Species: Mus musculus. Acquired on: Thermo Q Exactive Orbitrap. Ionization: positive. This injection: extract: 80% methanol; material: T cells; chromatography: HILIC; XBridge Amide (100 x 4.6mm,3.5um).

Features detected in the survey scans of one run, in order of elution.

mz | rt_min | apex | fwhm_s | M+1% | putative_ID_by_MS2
286.9511 | 11.78 | 4.8e5 | 18 | - |
64.0159 | 11.81 | 2.7e7 | 8 | - |
390.9360 | 11.81 | 7.4e5 | 23 | 8 |
284.9719 | 11.86 | 1.7e7 | 26 | 6 |
105.0422 | 11.86 | 1.6e7 | 10 | - |
366.9746 | 11.86 | 7.6e6 | 31 | 9 |
448.9778 | 11.86 | 4.0e6 | 33 | 11 |
694.9854 | 11.86 | 6.2e5 | 25 | 18 |
64.0159 | 11.89 | 3.6e7 | 7 | - |
79.9896 | 11.89 | 3.6e6 | 10 | - |
530.9811 | 11.89 | 1.9e6 | 31 | 15 |
612.9828 | 11.89 | 9.7e5 | 48 | 16 |
62.9819 | 11.95 | 1.5e6 | 17 | - |
186.9919 | 11.97 | 2.1e6 | 7 | - |
105.9955 | 11.97 | 2.0e6 | 15 | - |
269.0129 | 11.97 | 5.3e5 | 16 | - |
83.0603 | 12.03 | 2.8e6 | 10 | - |
79.9896 | 12.03 | 2.0e6 | 44 | - |
135.0027 | 12.06 | 4.3e6 | 26 | - |
187.0028 | 12.06 | 7.4e5 | 31 | - |
123.0551 | 12.06 | 6.8e5 | 8 | - | C6H6N2O [M+H]+
104.9883 | 12.06 | 6.7e5 | 30 | - |
244.9536 | 12.08 | 1.3e6 | 46 | - |
104.9967 | 12.08 | 6.9e5 | 23 | - |
105.0422 | 12.11 | 2.3e7 | 15 | - |
165.0133 | 12.11 | 2.9e6 | 30 | 5 |
518.9657 | 12.11 | 6.5e5 | 51 | 18 |
80.9478 | 12.11 | 5.0e5 | 58 | - |
104.9922 | 12.14 | 1.2e8 | 23 | - |
64.0159 | 12.14 | 5.2e7 | 11 | - |
217.0057 | 12.14 | 1.7e6 | 46 | 7 |
340.0712 | 12.14 | 5.0e5 | 43 | - |
187.0065 | 12.17 | 5.7e5 | 16 | - |
64.0159 | 12.19 | 5.4e7 | 7 | - |
269.0132 | 12.19 | 9.3e5 | 16 | - |
123.0552 | 12.19 | 7.6e5 | 25 | - | C6H6N2O [M+H]+
270.9773 | 12.22 | 3.0e6 | 48 | - |
147.0220 | 12.22 | 1.6e6 | 49 | - |
374.9620 | 12.25 | 7.1e6 | 43 | - |
463.0144 | 12.25 | 6.1e5 | 36 | 18 |
64.0159 | 12.28 | 5.8e7 | 7 | - |
293.9626 | 12.28 | 7.1e5 | 46 | - |
227.9909 | 12.28 | 5.9e5 | 48 | - |
64.0159 | 12.30 | 5.8e7 | 8 | - |
105.9955 | 12.30 | 2.5e6 | 15 | - |
105.0422 | 12.33 | 2.6e7 | 13 | - |
62.9819 | 12.33 | 1.7e6 | 7 | - |
176.0657 | 12.33 | 1.3e6 | 49 | - |
186.9839 | 12.33 | 6.6e5 | 46 | - |
165.0133 | 12.36 | 3.1e6 | 18 | - |
188.9992 | 12.36 | 1.7e6 | 41 | - |
353.0052 | 12.36 | 1.5e6 | 33 | 12 |
268.9831 | 12.36 | 1.4e6 | 38 | - |
254.9826 | 12.36 | 1.4e6 | 39 | - |
649.9914 | 12.36 | 1.4e6 | 28 | - |
621.9745 | 12.36 | 6.6e5 | 31 | - |
517.9900 | 12.36 | 5.4e5 | 31 | - |
743.9749 | 12.36 | 4.9e5 | 28 | - |
516.0106 | 12.38 | 3.8e6 | 33 | - |
299.0085 | 12.38 | 2.0e6 | 43 | 10 |
434.9833 | 12.38 | 1.5e6 | 39 | 13 |
844.0202 | 12.38 | 9.8e5 | 25 | - |
381.0115 | 12.38 | 8.8e5 | 34 | - |
375.9652 | 12.38 | 6.4e5 | 44 | - |
556.0080 | 12.38 | 5.7e5 | 20 | - |
104.9923 | 12.41 | 1.2e8 | 16 | 2 |
64.0159 | 12.41 | 6.3e7 | 7 | 3 |
228.0216 | 12.41 | 5.3e6 | 46 | 7 |
186.9884 | 12.41 | 1.5e6 | 33 | - |
268.9862 | 12.41 | 1.5e6 | 30 | - |
187.0039 | 12.41 | 1.1e6 | 36 | - |
568.4905 | 12.41 | 8.6e5 | 28 | - |
268.9787 | 12.41 | 5.0e5 | 36 | - |
408.9595 | 12.41 | 5.0e5 | 41 | - |
350.9829 | 12.41 | 4.9e5 | 31 | - |
186.9951 | 12.44 | 1.9e8 | 44 | 5 |
702.9729 | 12.44 | 3.0e6 | 34 | - |
784.9754 | 12.44 | 1.8e6 | 34 | 22 |
866.9783 | 12.44 | 1.2e6 | 34 | 25 |
598.9888 | 12.44 | 1.1e6 | 34 | - |
269.0134 | 12.44 | 9.7e5 | 16 | - |
326.9565 | 12.44 | 6.6e5 | 44 | - |
162.0500 | 12.44 | 6.4e5 | 48 | - |
772.9945 | 12.44 | 6.4e5 | 15 | - |
813.9958 | 12.44 | 5.9e5 | 15 | - |
802.0159 | 12.44 | 5.7e5 | 21 | - |
351.0233 | 12.44 | 5.7e5 | 34 | - |
258.0688 | 12.44 | 5.6e5 | 46 | - |
540.9477 | 12.44 | 5.2e5 | 48 | - |
268.9981 | 12.47 | 1.7e8 | 39 | 7 |
351.0008 | 12.47 | 8.3e7 | 34 | 9 |
64.0159 | 12.47 | 6.6e7 | 10 | 2 |
433.0039 | 12.47 | 5.3e7 | 33 | 11 |
146.0187 | 12.47 | 3.6e7 | 49 | - |
515.0072 | 12.47 | 3.2e7 | 31 | - |
105.0422 | 12.47 | 2.7e7 | 20 | 5 |
597.0099 | 12.47 | 1.8e7 | 30 | 14 |
679.0115 | 12.47 | 9.9e6 | 30 | 18 |
761.0141 | 12.47 | 5.9e6 | 28 | 18 |
843.0167 | 12.47 | 3.6e6 | 30 | - |
